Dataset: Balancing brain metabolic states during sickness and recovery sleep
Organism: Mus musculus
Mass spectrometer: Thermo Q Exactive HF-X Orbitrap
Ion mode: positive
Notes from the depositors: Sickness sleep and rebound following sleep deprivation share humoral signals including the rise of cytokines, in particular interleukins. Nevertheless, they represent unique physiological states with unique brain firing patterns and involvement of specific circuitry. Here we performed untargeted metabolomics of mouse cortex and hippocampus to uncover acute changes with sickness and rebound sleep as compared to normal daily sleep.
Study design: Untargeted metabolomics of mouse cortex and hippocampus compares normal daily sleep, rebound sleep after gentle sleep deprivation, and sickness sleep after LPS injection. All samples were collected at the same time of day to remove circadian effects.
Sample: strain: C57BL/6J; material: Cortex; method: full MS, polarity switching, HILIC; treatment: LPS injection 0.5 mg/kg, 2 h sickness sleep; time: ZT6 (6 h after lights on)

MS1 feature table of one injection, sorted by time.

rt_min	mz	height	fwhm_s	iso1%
15.96	694.8466	4.8e5	10	-
15.96	579.8641	4.7e5	10	-
15.96	601.8462	4.3e5	10	-
15.96	541.8186	4.2e5	10	-
15.96	212.0326	4.2e5	15	-
15.96	519.8368	4.1e5	7	-
15.96	516.8452	4.0e5	18	-
15.96	499.8272	3.9e5	9	-
15.96	758.8197	3.8e5	11	-
15.96	747.8287	3.7e5	9	-
15.96	811.8022	3.7e5	11	-
15.96	612.8370	3.7e5	9	-
15.96	585.8367	3.5e5	9	-
15.96	665.8191	3.4e5	8	-
15.96	804.7565	3.1e5	10	-
15.96	360.8775	3.0e5	9	-
15.96	780.8013	2.8e5	9	-
15.96	419.8449	2.8e5	13	-
15.96	561.8279	2.7e5	9	-
15.96	616.8371	2.7e5	13	-
15.96	539.8457	2.7e5	9	-
15.96	842.8017	2.6e5	8	-
15.98	264.8986	6.3e6	20	-
15.98	318.8996	4.1e6	11	3
15.98	552.8098	3.0e6	12	9
15.98	526.8825	1.8e6	12	9
15.98	424.8637	1.8e6	11	-
15.98	592.8023	1.4e6	12	-
15.98	658.7739	1.4e6	11	-
15.98	636.7921	9.6e5	11	-
15.98	674.8374	7.0e5	9	-
15.98	676.8101	6.5e5	12	-
15.98	800.8110	6.1e5	11	-
15.98	738.8106	5.4e5	10	-
15.98	884.7928	5.2e5	11	-
15.98	822.7922	5.2e5	7	-
15.98	698.7664	4.6e5	13	-
15.98	157.0834	4.1e5	13	-
15.98	720.7742	3.9e5	12	-
15.98	643.8373	3.9e5	9	-
15.98	769.8104	3.8e5	10	-
15.98	559.8551	3.8e5	9	-
15.98	581.8374	3.7e5	10	-
15.98	282.9092	3.6e5	18	-
15.98	906.7746	3.6e5	8	-
15.98	202.9243	3.4e5	25	-
15.98	764.7379	3.1e5	13	-
15.98	696.8190	2.9e5	10	-
15.98	778.8291	2.9e5	11	-
15.98	517.8642	2.7e5	10	-
15.98	634.8192	2.7e5	10	-
15.98	707.8101	2.6e5	7	-
16.00	274.9357	5.3e6	11	3
16.00	296.9177	4.3e6	10	4
16.00	486.8381	3.6e6	13	5
16.00	106.9715	3.3e6	12	-
16.00	208.9383	3.0e6	11	-
16.00	212.9356	2.2e6	11	-
16.00	380.8997	2.2e6	12	-
16.00	402.8819	1.6e6	12	-
16.00	252.9280	1.5e6	12	-
16.00	486.8638	1.1e6	11	-
16.00	530.8278	9.3e5	12	-
16.00	464.8822	8.5e5	12	-
16.00	358.8920	6.9e5	12	-
16.00	685.8282	4.7e5	10	-
16.00	314.9021	4.1e5	10	-
16.00	326.8988	3.4e5	21	-
16.00	782.7745	3.2e5	10	-
16.00	583.8098	2.8e5	9	-
16.02	358.9179	2.6e6	12	4
16.02	442.9001	7.6e5	10	-
16.02	147.9980	5.0e5	10	-
16.02	283.9431	3.3e5	20	-
16.02	104.0082	2.7e5	12	-
16.02	413.8729	2.6e5	10	-
16.04	105.0422	3.2e6	11	-
16.04	136.0617	2.1e6	37	-
16.04	128.9562	1.4e6	12	-
16.04	128.9511	1.0e6	8	-
16.04	128.9615	3.9e5	8	-
16.04	128.9587	3.5e5	9	-
16.07	78.9556	3.8e6	4	-
16.07	84.9111	7.0e5	12	-
16.07	568.7839	6.8e5	7	-
16.07	608.7765	3.4e5	6	-
16.09	290.8837	3.7e6	7	-
16.09	356.8553	2.4e6	7	-
16.09	396.8479	1.6e6	7	-
16.09	462.8194	1.3e6	6	-
16.09	502.8119	9.2e5	6	-
16.09	542.8563	3.7e5	7	-
16.09	440.8378	2.9e5	6	-
16.11	250.8914	5.4e6	8	2
16.11	302.8543	9.2e5	7	-
16.11	478.7933	7.5e5	6	-
16.11	342.8468	6.7e5	6	-
16.11	312.8915	6.3e5	8	-
16.11	334.8734	6.1e5	8	-
16.11	408.8185	5.3e5	6	-
16.11	290.9095	4.9e5	8	-
16.11	186.9179	4.5e5	8	-
16.11	224.9121	4.4e5	8	-
16.11	518.7859	4.4e5	5	-
16.11	228.9095	4.4e5	7	-
16.11	396.8736	3.7e5	7	-
16.11	584.7575	3.7e5	5	-
16.11	448.8107	3.6e5	6	-
16.11	374.8919	3.4e5	7	-
16.13	258.8906	2.3e6	7	-
16.13	306.8576	2.0e6	6	-
16.13	280.8724	1.7e6	6	-
16.13	372.8292	1.3e6	5	-
16.13	412.8215	9.1e5	6	-
16.13	494.7669	4.7e5	5	-
16.13	328.8654	4.6e5	6	-
16.13	358.8207	4.4e5	6	-
16.13	350.8472	4.0e5	6	-
16.13	426.8551	3.2e5	7	-
16.13	534.7596	3.1e5	5	-
16.15	200.8936	4.2e6	8	-
16.15	236.9087	3.9e6	8	-
16.15	266.8652	3.4e6	6	-
16.15	122.9453	1.2e6	9	-
16.15	388.8030	9.1e5	5	-
16.15	428.7956	7.4e5	6	-
16.15	318.8282	6.6e5	6	-
16.15	202.8917	5.2e5	7	-
16.15	268.8632	4.1e5	6	-
16.15	510.7411	3.5e5	5	-
16.15	374.7945	3.0e5	5	-
16.15	244.8833	2.6e5	7	-
16.17	282.8390	3.2e6	6	-
16.17	322.8315	1.4e6	6	-
16.17	296.8463	1.1e6	7	-
16.17	404.7770	8.3e5	6	-
16.17	80.9537	8.2e5	9	-
16.17	284.8372	6.2e5	6	-
16.17	444.7696	5.7e5	5	-
16.17	334.8020	5.5e5	6	-
16.17	306.8835	4.4e5	7	-
16.17	526.7152	3.4e5	5	-
16.17	366.8212	3.1e5	6	-
16.17	324.8296	2.9e5	5	-
16.19	274.8644	2.4e6	8	-
16.19	338.8055	1.4e6	6	-
16.19	420.7509	7.5e5	6	-
16.19	344.8394	4.6e5	6	-
16.19	476.7174	4.3e5	4	-
16.19	460.7434	4.2e5	5	-
16.19	542.6890	4.2e5	5	-
16.19	382.7951	4.2e5	5	-
16.19	340.8035	3.1e5	6	-
16.19	422.7489	3.0e5	4	-
16.19	606.7519	3.0e5	6	-
16.19	390.7684	2.9e5	5	-
16.19	276.8625	2.7e5	9	-
16.19	444.7952	2.6e5	5	-
16.21	216.8676	4.2e6	8	-
16.21	298.8130	4.0e6	8	-
16.21	354.7792	1.4e6	9	-
16.21	300.8110	1.1e6	8	-
16.21	312.8202	1.1e6	8	-
16.21	322.8574	1.0e6	8	-
16.21	218.8656	9.0e5	8	-
16.21	350.7760	6.4e5	9	-
16.21	260.8572	5.5e5	8	-
16.21	406.7424	3.8e5	8	-
16.21	558.6631	3.1e5	4	-
16.21	314.8182	3.0e5	7	-
16.21	498.7252	2.7e5	9	-
16.22	436.7249	9.3e5	10	-
16.22	176.8783	8.1e5	10	-
16.22	360.8132	5.8e5	8	-
16.22	356.7774	4.9e5	10	-
16.22	622.7260	4.6e5	10	-
16.22	398.7691	4.5e5	8	-
16.22	176.8806	4.5e5	8	-
16.22	160.9038	4.2e5	4	-
16.22	460.7693	3.9e5	9	-
16.22	422.8135	3.7e5	7	-
16.22	176.8954	2.9e5	6	-
16.24	176.8796	4.8e5	12	-
16.24	438.7230	4.2e5	8	-
16.26	232.0401	4.8e5	17	-
16.26	574.6369	3.6e5	11	-
16.26	492.6912	3.5e5	10	-
16.26	318.7831	3.2e5	10	-
16.26	660.6814	2.8e5	8	-
16.26	522.7698	2.8e5	9	-
16.28	79.9896	5.7e6	13	3
16.28	290.8383	4.6e6	17	-
16.28	232.8414	4.0e6	10	-
16.28	338.8314	3.4e6	10	-
16.28	370.7532	2.3e6	11	-
16.28	276.8311	1.8e6	10	-
16.28	438.7874	1.4e6	10	-
16.28	238.8753	1.3e6	10	-
16.28	180.8713	1.2e6	11	-
16.28	234.8395	1.1e6	10	-
16.28	254.8806	1.1e6	24	-
16.28	140.9174	9.8e5	11	-
16.28	243.9803	9.4e5	17	-
16.28	340.8295	8.4e5	11	-
16.28	454.6967	7.2e5	11	-
16.28	538.7436	6.5e5	11	-
16.28	378.7852	5.7e5	12	-
16.28	590.6105	5.3e5	10	-
16.28	676.6555	5.1e5	11	30
16.28	278.8291	5.0e5	11	-
16.28	440.7854	4.4e5	11	-
16.28	416.7408	4.1e5	11	-
16.28	478.7412	3.7e5	10	-
16.28	98.9257	3.4e5	13	-
16.28	510.6630	3.2e5	10	-
16.28	516.6970	2.9e5	10	-
16.28	540.7417	2.6e5	11	-
16.30	376.7871	1.9e6	11	-
16.30	452.6987	1.4e6	10	-
16.30	372.7513	1.1e6	11	-
16.30	476.7433	8.1e5	11	-
16.30	414.7429	8.0e5	11	-
16.30	514.6992	5.7e5	11	-
16.30	508.6655	5.7e5	10	-
16.30	640.6975	5.6e5	10	-
16.30	146.1650	5.6e5	43	-
16.30	330.7922	5.5e5	18	-
16.30	614.6551	3.7e5	11	-
16.30	578.6977	3.4e5	9	-
16.30	738.6557	3.2e5	12	-
16.30	776.6114	2.7e5	9	-
16.32	638.6995	9.0e5	12	-
16.32	576.6994	6.5e5	10	-
16.32	552.6549	4.1e5	11	-
16.32	592.6085	3.5e5	11	-
16.34	94.9370	4.9e5	10	-
16.34	198.9225	4.6e5	19	-
16.34	176.8935	4.4e5	11	-
16.36	590.7066	4.3e5	15	-
16.36	504.6618	4.0e5	15	-
16.36	94.9280	2.8e5	6	-
16.37	135.1014	2.5e6	71	-
16.37	328.7941	1.9e6	18	-
16.37	366.7499	9.6e5	16	-
16.37	490.7505	6.4e5	17	-
16.37	422.7162	4.6e5	16	-
16.37	368.7479	3.2e5	17	-
16.37	94.9224	3.1e5	6	-
16.37	176.8571	2.6e5	8	-
16.37	94.9374	2.6e5	8	-
16.39	292.8364	8.7e5	20	-
16.39	690.6623	2.9e5	15	-
16.39	428.7503	2.9e5	17	-
16.39	492.7485	2.8e5	17	-
16.39	466.7061	2.7e5	15	-
16.43	390.7944	7.9e5	18	-
16.45	114.0661	3.8e6	19	-
16.45	642.6699	3.8e5	9	-
16.45	544.7118	3.7e5	8	-
16.45	252.0492	3.2e5	9	-
16.47	504.7578	1.3e6	9	-
16.47	312.8202	9.3e5	10	-
16.47	542.7137	8.1e5	9	-
16.47	176.9896	4.0e5	17	-
16.47	506.7557	3.6e5	8	-
16.47	176.9660	2.9e5	33	-
16.49	466.8021	1.8e6	9	-
16.49	274.8645	1.7e6	9	-
16.49	526.7399	7.2e5	7	-
16.49	680.7215	5.3e5	7	-
16.49	468.7998	4.0e5	7	-
16.49	718.6774	3.6e5	8	-
16.49	778.6154	2.9e5	6	-
16.51	488.7840	9.7e5	8	-
16.51	216.9250	8.8e5	34	-
16.51	642.7656	8.2e5	8	-
16.51	664.7479	5.3e5	8	-
16.51	702.7034	4.0e5	7	-
16.52	428.8463	2.9e6	9	-
16.52	450.8281	1.4e6	9	-
16.52	604.8099	9.4e5	11	-
16.52	277.0944	4.5e5	27	-
16.52	472.8100	4.0e5	10	-
16.52	430.8440	3.4e5	11	-
16.52	296.8463	3.3e5	8	-
16.52	818.7293	2.8e5	9	-
16.52	510.7659	2.7e5	8	-
16.54	236.9088	2.9e6	15	-
16.54	626.7919	7.8e5	11	-
16.54	780.7736	3.4e5	10	-
16.56	114.0661	3.8e6	10	-
16.56	412.8723	2.4e6	20	-
16.56	434.8545	6.4e5	16	-
16.56	258.8906	5.3e5	11	-
16.56	802.7561	2.8e5	10	-
16.58	104.0705	4.0e6	17	-
16.58	390.8904	2.5e6	28	-
16.58	566.8541	1.0e6	39	-
16.58	610.8180	4.8e5	19	-
16.60	786.7828	2.6e5	17	-
16.62	588.8361	1.3e6	23	-
16.62	176.9770	3.0e5	12	-
16.64	176.9661	4.6e5	19	-
16.68	124.0968	2.1e6	26	-
16.68	590.7996	2.6e5	38	-
16.69	220.9349	9.6e5	42	-
16.69	764.8005	5.0e5	30	-
16.69	212.0895	3.8e5	18	-
16.71	136.0617	2.0e6	43	-
16.73	217.9976	4.4e6	73	-
16.73	132.1018	2.7e6	106	-
16.75	124.0869	9.9e5	6	8
16.75	176.9664	4.8e5	7	-
16.75	212.0889	3.3e5	16	-
16.77	572.8621	8.9e5	52	-
16.77	742.8178	6.8e5	46	-
16.77	176.9889	4.8e5	25	-
16.79	149.0232	6.2e6	69	-
16.79	130.0498	2.1e6	24	-
16.79	396.8984	1.0e6	45	-
16.81	114.0661	3.7e6	12	-
16.86	194.0844	4.6e6	40	-
16.86	104.0705	4.6e6	33	-
16.88	171.1127	2.7e6	80	-
16.94	135.1014	2.7e6	37	-
16.96	212.0894	4.3e5	23	-
16.98	550.8804	2.6e6	143	-
17.00	176.9666	6.3e5	27	-
17.00	212.0890	3.6e5	20	-
17.00	193.9926	2.6e5	38	-
17.01	748.8272	3.8e5	59	-
17.05	374.9165	4.5e6	134	-
17.05	130.0498	2.3e6	28	-
17.05	176.9902	6.3e5	39	-
17.05	902.8094	4.0e5	85	-
17.07	158.9606	2.2e6	33	-
17.07	124.0967	2.2e6	11	-
17.07	176.9757	6.8e5	130	-
17.09	86.0599	1.2e6	114	-
17.09	98.9841	1.0e6	45	-
17.13	194.0843	4.4e6	9	-
17.13	122.0810	2.6e6	16	-
17.13	132.1017	2.6e6	14	-
17.13	124.0869	1.0e6	54	-
17.16	136.0617	2.0e6	27	-
17.20	104.0704	4.4e6	5	-
17.20	726.8455	9.4e5	133	-
17.28	132.1018	2.2e6	5	-
17.28	158.9606	2.2e6	26	-
17.30	212.0892	3.8e5	18	-
17.31	114.0662	3.8e6	8	-
17.31	176.9668	6.5e5	18	-
17.33	124.0967	2.2e6	17	-
17.35	104.0705	4.4e6	33	-
17.35	212.0705	3.7e5	56	-
17.37	308.0906	6.7e5	150	15
17.37	193.9764	2.6e5	133	-
17.43	129.1273	3.3e5	175	-
17.46	176.9667	6.2e5	27	-
17.46	176.9907	5.8e5	39	-
17.48	194.0844	4.5e6	38	8
17.48	135.1015	2.9e6	25	-
17.52	352.9869	2.6e5	106	-
17.54	122.0811	2.6e6	25	-
17.56	136.0617	1.9e6	16	-
17.69	176.9673	5.5e5	8	-
17.71	122.0811	2.7e6	17	-
17.71	199.9870	1.2e6	149	-
17.71	280.9933	8.0e5	161	-
17.71	176.9532	4.9e5	42	-
17.71	212.0892	4.3e5	36	-
17.73	86.0600	1.2e6	36	-
17.73	177.9744	8.6e5	155	-
17.73	728.8061	5.2e5	123	-
17.73	904.7709	3.7e5	76	-
17.75	552.8441	1.5e6	135	-
17.77	130.0498	2.5e6	12	-
17.77	194.0028	2.6e5	111	-
17.80	104.0705	3.9e6	8	-
17.82	158.9606	2.2e6	19	-
17.84	114.0661	3.7e6	21	-
17.84	157.1222	5.6e5	230	-
17.88	135.1015	2.7e6	16	-
17.88	124.0968	2.3e6	63	-
17.90	115.0753	1.2e6	169	-
17.90	176.9522	6.2e5	138	-
17.92	114.0661	3.9e6	19	-
17.92	130.0498	2.4e6	10	-
17.92	220.1819	3.2e5	35	-
17.93	352.9473	3.1e5	72	-
17.95	217.9976	3.4e6	7	-
17.97	176.9664	5.4e5	9	-
17.97	176.9675	4.8e5	8	-
17.99	104.0705	4.5e6	14	-
17.99	135.1015	2.7e6	7	-
18.03	214.0906	2.6e6	166	-
18.03	122.0811	2.6e6	41	-
18.05	212.1192	4.0e5	54	-
18.07	118.0861	6.3e6	8	-
18.07	98.9841	1.1e6	63	-
